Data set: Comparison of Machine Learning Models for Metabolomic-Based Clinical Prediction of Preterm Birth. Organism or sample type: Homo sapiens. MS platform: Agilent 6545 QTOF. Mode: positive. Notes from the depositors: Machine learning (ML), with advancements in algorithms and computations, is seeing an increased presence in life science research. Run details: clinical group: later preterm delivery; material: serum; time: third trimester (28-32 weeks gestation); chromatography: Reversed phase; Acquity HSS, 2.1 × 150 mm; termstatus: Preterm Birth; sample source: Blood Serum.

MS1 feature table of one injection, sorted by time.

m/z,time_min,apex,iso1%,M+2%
197.084,8.94,2.1e3,15,-
107.967,8.94,1.5e3,-,-
289.137,8.94,1.3e3,-,-
380.254,8.94,1.0e3,-,-
333.058,8.94,8.8e2,-,-
243.941,8.94,8.2e2,-,-
285.147,8.94,8.2e2,-,-
294.937,8.94,8.0e2,-,-
501.176,8.94,7.9e2,-,-
220.934,8.94,7.7e2,-,-
273.082,8.94,7.4e2,-,-
295.110,8.94,7.2e2,-,-
256.083,8.94,6.9e2,-,-
353.132,8.95,3.2e3,18,-
271.086,8.95,2.5e3,-,-
288.921,8.95,1.2e3,-,-
243.090,8.95,1.2e3,-,-
396.240,8.95,8.2e2,-,-
284.116,8.95,8.2e2,-,-
259.128,8.95,7.7e2,-,-
265.071,8.95,7.1e2,-,-
355.213,8.95,7.0e2,-,-
401.045,8.95,7.0e2,-,-
257.114,8.95,6.2e2,-,-
244.128,8.96,1.7e3,-,-
421.119,8.96,6.4e2,-,-
357.202,8.96,1.3e3,-,-
327.192,8.96,1.1e3,-,-
447.195,8.96,9.1e2,-,-
353.192,8.96,6.5e2,-,-
278.208,8.97,3.2e3,17,-
297.145,8.97,1.5e3,-,-
497.270,8.97,3.8e3,21,-
319.150,8.97,7.6e2,-,-
420.257,8.97,7.1e2,-,-
209.190,8.98,3.1e3,17,-
518.325,8.98,7.7e2,-,-
249.182,8.98,7.3e2,-,-
191.179,8.98,1.5e3,-,-
135.116,8.98,6.2e2,-,-
235.166,8.99,1.4e3,-,-
119.085,8.99,2.3e3,-,-
520.321,8.99,1.1e3,61,-
281.137,9.00,8.6e2,-,-
135.080,9.00,7.2e2,-,-
91.054,9.00,6.1e2,-,-
851.396,9.01,4.2e3,41,12
253.631,9.01,4.2e3,-,-
460.267,9.01,3.7e3,23,-
234.148,9.01,1.3e3,-,-
227.082,9.01,1.2e3,31,-
285.203,9.01,8.5e2,-,-
495.829,9.01,8.5e2,56,-
286.309,9.01,7.4e2,-,-
363.176,9.01,6.7e2,-,-
254.132,9.02,1.1e3,-,-
329.207,9.03,1.5e3,20,-
295.189,9.03,1.0e3,-,-
187.585,9.03,8.1e2,-,-
805.411,9.03,2.6e3,38,15
498.809,9.03,9.8e2,-,-
393.221,9.04,2.6e3,15,-
564.378,9.04,1.8e3,-,-
558.419,9.04,1.5e3,-,-
569.327,9.04,7.0e2,-,-
186.185,9.04,2.7e3,-,-
476.294,9.04,2.1e3,-,-
542.330,9.04,1.0e3,-,-
369.225,9.05,2.2e3,23,-
310.234,9.05,7.6e2,-,-
517.842,9.05,6.6e2,-,-
473.816,9.06,1.0e3,-,-
224.603,9.06,7.5e2,-,-
498.307,9.07,1.4e3,-,-
247.166,9.07,1.3e3,-,-
239.161,9.07,1.4e3,-,-
454.783,9.08,1.4e3,-,-
122.096,9.08,1.5e3,-,-
198.185,9.09,1.3e3,-,-
121.089,9.09,8.7e2,-,-
224.142,9.09,7.3e2,-,-
190.159,9.09,3.6e3,-,-
476.796,9.10,1.0e3,-,-
220.167,9.10,7.8e2,-,-
454.281,9.12,2.4e3,17,-
451.803,9.12,1.2e3,69,-
514.393,9.12,1.7e3,27,-
323.148,9.13,9.7e2,-,-
274.179,9.13,2.8e3,17,-
333.166,9.13,7.4e2,-,-
307.223,9.14,7.4e2,-,-
266.639,9.14,7.1e2,-,-
197.593,9.14,6.7e2,-,-
323.152,9.14,1.0e3,-,-
276.195,9.15,1.5e3,-,-
516.305,9.15,6.7e2,-,-
494.322,9.15,2.0e3,25,-
540.304,9.16,2.3e3,26,-
278.638,9.16,1.9e3,41,-
432.268,9.17,3.3e3,44,-
303.192,9.17,1.2e3,-,-
429.790,9.18,1.4e3,46,-
259.166,9.18,6.5e2,-,-
425.212,9.18,9.1e2,-,-
423.233,9.19,1.0e3,-,-
336.164,9.19,1.0e3,-,-
564.304,9.20,2.5e3,27,-
290.638,9.20,2.2e3,28,-
410.255,9.22,3.6e3,-,-
365.171,9.22,1.6e3,24,20
407.777,9.22,1.3e3,-,-
615.380,9.22,6.8e2,58,-
495.188,9.22,6.6e2,-,-
483.225,9.22,9.3e2,28,-
353.207,9.22,7.3e2,-,-
242.116,9.23,3.4e3,25,-
445.278,9.23,3.4e3,21,-
332.278,9.23,2.2e3,18,-
191.179,9.23,1.9e3,19,-
470.367,9.23,1.3e3,-,-
135.116,9.23,8.6e2,-,-
489.241,9.23,7.2e2,-,-
235.166,9.23,1.5e3,-,-
427.267,9.23,1.5e3,-,-
462.304,9.23,9.8e2,29,-
590.889,9.23,6.1e2,-,-
293.207,9.24,3.7e3,20,-
797.521,9.24,1.1e3,48,-
249.145,9.24,6.7e2,-,-
410.757,9.24,1.5e3,33,-
593.367,9.24,1.1e3,-,-
91.007,9.25,1.3e3,-,-
397.254,9.26,1.7e3,-,-
402.356,9.27,3.3e3,20,-
289.236,9.27,9.6e2,-,-
145.122,9.27,8.2e2,-,-
571.856,9.27,7.5e2,-,-
511.286,9.27,9.3e2,28,-
439.228,9.28,2.2e3,23,-
568.876,9.28,7.8e2,-,-
385.764,9.28,6.3e2,-,-
186.185,9.29,3.5e3,15,-
315.155,9.29,3.2e3,18,-
227.200,9.29,1.5e3,-,-
748.539,9.29,6.5e2,-,-
279.098,9.30,1.6e3,-,-
295.189,9.30,1.1e3,-,-
148.580,9.30,6.7e2,-,-
313.200,9.30,6.2e2,-,-
388.242,9.31,3.2e3,45,-
753.495,9.31,2.4e3,34,-
239.161,9.31,7.3e2,-,-
111.116,9.31,6.6e2,-,-
351.155,9.31,6.5e2,-,-
571.354,9.31,1.4e3,-,-
199.169,9.31,7.9e2,-,-
376.304,9.31,6.2e2,-,-
325.197,9.32,2.0e3,-,-
314.340,9.33,9.4e2,-,-
549.341,9.33,2.1e3,21,-
104.106,9.33,6.4e2,-,-
546.863,9.34,9.4e2,-,-
426.340,9.35,6.9e2,-,-
482.322,9.35,6.7e2,-,-
263.199,9.35,1.0e3,-,-
704.513,9.35,9.8e2,39,-
547.365,9.35,6.4e2,-,-
138.980,9.36,6.3e2,-,-
326.195,9.37,1.4e3,-,-
365.171,9.38,1.3e3,24,-
549.843,9.38,1.1e3,-,-
366.228,9.38,9.7e2,-,-
453.165,9.39,6.9e2,-,-
527.830,9.39,1.4e3,-,-
115.963,9.39,1.1e3,-,-
511.286,9.39,8.2e2,-,-
415.210,9.40,1.4e3,24,-
353.228,9.40,7.2e2,-,-
329.207,9.42,1.5e3,-,-
527.328,9.43,2.6e3,-,-
524.850,9.43,1.3e3,54,-
439.228,9.43,1.1e3,-,-
349.197,9.43,6.9e2,-,-
219.114,9.44,9.2e2,-,-
186.185,9.44,1.3e3,-,-
298.200,9.44,9.2e2,-,-
505.315,9.45,3.5e3,51,-
502.837,9.45,2.1e3,-,-
660.487,9.45,1.4e3,-,-
198.601,9.45,7.1e2,-,-
291.155,9.45,6.9e2,-,-
305.207,9.46,6.8e2,-,-
666.445,9.46,2.1e3,20,-
485.144,9.46,1.2e3,23,-
503.339,9.46,9.6e2,-,-
478.291,9.47,1.9e3,26,-
325.175,9.47,6.6e2,-,-
265.108,9.47,6.4e2,-,-
513.244,9.48,1.3e3,-,-
445.197,9.48,6.4e2,-,-
337.103,9.49,2.7e3,-,-
483.803,9.49,2.2e3,33,-
333.166,9.50,8.4e2,-,-
387.270,9.50,1.1e3,-,-
472.311,9.51,6.7e2,-,-
239.127,9.51,9.7e2,-,-
480.824,9.52,2.1e3,47,-
317.171,9.52,2.0e3,21,-
368.114,9.52,1.3e3,-,-
502.291,9.52,1.1e3,29,-
359.218,9.52,7.2e2,-,-
319.223,9.52,6.1e2,-,-
483.303,9.52,4.4e3,-,-
604.290,9.52,1.2e3,31,-
539.312,9.52,1.1e3,78,-
370.111,9.52,8.4e2,-,-
287.129,9.52,8.4e2,-,-
348.129,9.52,7.0e2,-,-
288.632,9.53,1.8e3,35,-
627.297,9.53,1.3e3,36,-
346.132,9.53,1.1e3,-,-
289.631,9.53,6.7e2,53,-
279.156,9.54,2.3e3,-,-
610.307,9.54,1.7e3,27,-
287.632,9.54,1.2e3,-,-
208.133,9.54,7.3e2,-,-
104.106,9.54,7.7e2,-,-
644.903,9.54,6.3e2,-,-
504.304,9.55,3.7e3,-,-
260.639,9.55,1.1e3,33,-
590.319,9.56,9.8e2,-,-
568.336,9.57,1.6e3,30,-
622.388,9.57,1.3e3,-,-
200.200,9.57,1.1e3,-,-
291.646,9.57,3.5e3,38,-
616.461,9.57,1.7e3,-,-
458.811,9.58,2.3e3,-,-
357.277,9.58,8.8e2,-,-
285.333,9.59,1.5e3,-,-
644.401,9.59,9.3e2,-,-
899.588,9.59,6.5e2,-,-
70.991,9.59,1.8e3,-,-
373.197,9.59,1.1e3,-,-
622.890,9.60,8.2e2,-,-
619.911,9.60,8.2e2,-,-
459.312,9.61,1.1e3,38,-
450.297,9.61,7.5e2,-,-
347.160,9.61,1.1e3,-,-
168.578,9.61,9.7e2,-,-
347.180,9.63,7.6e2,-,-
70.493,9.63,7.3e2,-,-
462.292,9.63,6.8e2,-,-
197.096,9.63,6.7e2,-,-
481.276,9.63,2.1e3,28,-
313.096,9.63,1.5e3,-,-
311.125,9.63,1.2e3,-,-
285.101,9.63,7.8e2,-,-
439.234,9.63,7.7e2,-,-
500.273,9.64,4.3e3,22,-
252.126,9.64,7.0e2,-,-
211.100,9.64,6.4e2,-,-
258.623,9.65,3.2e3,29,-
600.375,9.65,1.7e3,67,-
437.300,9.65,1.3e3,28,-
597.897,9.65,9.4e2,-,-
282.622,9.65,9.4e2,42,-
547.283,9.65,8.9e2,-,-
522.255,9.65,6.6e2,-,-
335.217,9.65,1.3e3,-,-
548.275,9.65,1.2e3,27,-
485.309,9.65,8.8e2,-,-
358.367,9.65,8.1e2,-,-
448.288,9.65,7.2e2,-,-
576.386,9.65,7.0e2,-,-
367.207,9.65,6.3e2,-,-
363.176,9.66,3.6e3,16,-
579.366,9.66,6.0e2,-,-
270.623,9.66,1.9e3,-,-
572.435,9.66,1.8e3,35,-
440.279,9.66,6.5e2,-,-
428.285,9.66,6.2e2,54,-
423.197,9.66,6.2e2,-,-
140.068,9.67,3.9e3,-,-
524.273,9.67,2.5e3,-,-
436.798,9.67,2.0e3,18,-
598.399,9.67,6.6e2,-,-
578.362,9.67,2.0e3,61,-
575.884,9.67,1.3e3,-,-
334.198,9.67,7.7e2,-,-
627.298,9.68,3.5e3,-,-
678.294,9.68,8.6e2,-,-
530.288,9.68,6.5e2,76,-
303.646,9.68,1.5e3,31,-
855.563,9.69,1.5e3,42,-
621.280,9.69,9.3e2,-,-
844.474,9.69,8.3e2,89,-
604.290,9.70,3.0e3,28,-
558.292,9.70,2.2e3,-,-
835.979,9.70,1.2e3,95,-
619.255,9.70,1.1e3,31,-
557.785,9.70,7.6e2,-,-
642.245,9.70,7.1e2,-,-
372.526,9.70,6.8e2,58,-
287.632,9.70,3.5e3,28,-
289.631,9.70,2.7e3,30,-
806.962,9.70,1.0e3,54,-
807.964,9.70,9.1e2,87,-
281.643,9.70,8.3e2,36,-
841.464,9.70,7.2e2,92,-
817.452,9.70,6.4e2,129,-
798.978,9.71,4.6e3,92,-
548.298,9.71,3.2e3,60,-
287.129,9.71,2.7e3,-,-
546.794,9.71,1.9e3,105,-
564.304,9.71,9.3e2,-,-
832.968,9.71,8.5e2,99,-
550.302,9.71,1.9e3,57,-
563.311,9.71,1.5e3,-,-
271.658,9.71,1.3e3,-,-
818.456,9.71,6.6e2,79,-
810.977,9.72,1.9e3,96,-
483.246,9.72,1.2e3,29,-
558.793,9.72,8.3e2,55,88
301.134,9.72,6.2e2,-,-
811.537,9.73,2.4e3,-,-
200.200,9.73,2.1e3,15,-
559.295,9.73,1.5e3,-,-
563.812,9.73,8.2e2,-,-
822.976,9.73,6.7e2,109,-
813.986,9.73,3.6e3,89,-
560.296,9.73,1.4e3,53,-
299.632,9.73,8.2e2,-,-
255.192,9.74,2.3e3,-,-
300.632,9.74,1.5e3,-,-
563.374,9.74,1.1e3,32,-
562.300,9.74,8.7e2,-,-
825.985,9.75,1.1e3,122,-
812.540,9.75,9.4e2,28,-
634.307,9.75,1.2e3,38,-
628.295,9.75,1.1e3,-,-
301.630,9.75,7.8e2,-,-
305.134,9.75,6.4e2,-,-
223.132,9.75,6.4e2,-,-
519.348,9.76,1.6e3,-,-
806.581,9.76,7.7e2,38,-
972.575,9.76,6.5e2,61,-
265.142,9.76,6.3e2,-,-
514.393,9.76,6.1e2,-,-
453.244,9.76,3.6e3,24,-
475.322,9.76,2.2e3,26,-
470.367,9.77,7.8e2,-,-
553.871,9.77,1.8e3,-,-
556.851,9.77,1.6e3,-,-
431.296,9.78,3.9e3,18,-
236.221,9.78,1.6e3,-,-
426.341,9.78,7.6e2,-,-
651.296,9.78,6.6e2,-,-
417.263,9.78,4.6e3,38,-
314.340,9.78,1.3e3,-,-
219.195,9.80,3.7e3,12,-
414.785,9.80,1.6e3,38,-
406.272,9.80,6.1e2,-,-
307.166,9.80,3.3e3,19,-
556.349,9.80,3.3e3,20,-
140.067,9.80,3.2e3,-,-
554.373,9.80,1.1e3,-,-
411.270,9.81,3.7e3,23,-
495.254,9.81,6.6e2,-,-
528.408,9.82,1.4e3,36,-
454.291,9.82,1.1e3,37,-
273.109,9.82,3.0e3,12,-
534.838,9.82,2.3e3,-,-
363.176,9.82,7.4e2,-,-
768.514,9.83,1.2e3,-,-
437.192,9.83,2.0e3,24,-
347.161,9.83,9.7e2,-,-
279.194,9.84,3.6e3,18,-
307.187,9.84,6.2e2,-,-
202.590,9.84,1.1e3,-,-
395.250,9.85,4.1e3,40,-
767.511,9.85,3.9e3,-,-
531.858,9.85,2.2e3,61,-
762.555,9.85,1.0e3,47,-
315.230,9.85,7.9e2,-,-
534.336,9.86,4.3e3,-,-
391.162,9.86,1.3e3,-,-
311.196,9.86,8.4e2,-,-
392.772,9.86,8.5e2,-,-
379.207,9.87,1.1e3,-,-
508.337,9.88,8.9e2,36,-
673.422,9.88,8.1e2,75,-
586.307,9.88,8.1e2,-,-
240.098,9.88,6.2e2,-,-
535.339,9.89,8.2e2,-,-
270.315,9.89,7.8e2,-,-
339.213,9.90,1.8e3,-,-
297.146,9.90,9.9e2,-,-
271.187,9.90,9.1e2,-,-
580.290,9.91,8.6e2,-,-
509.845,9.92,2.9e3,55,-
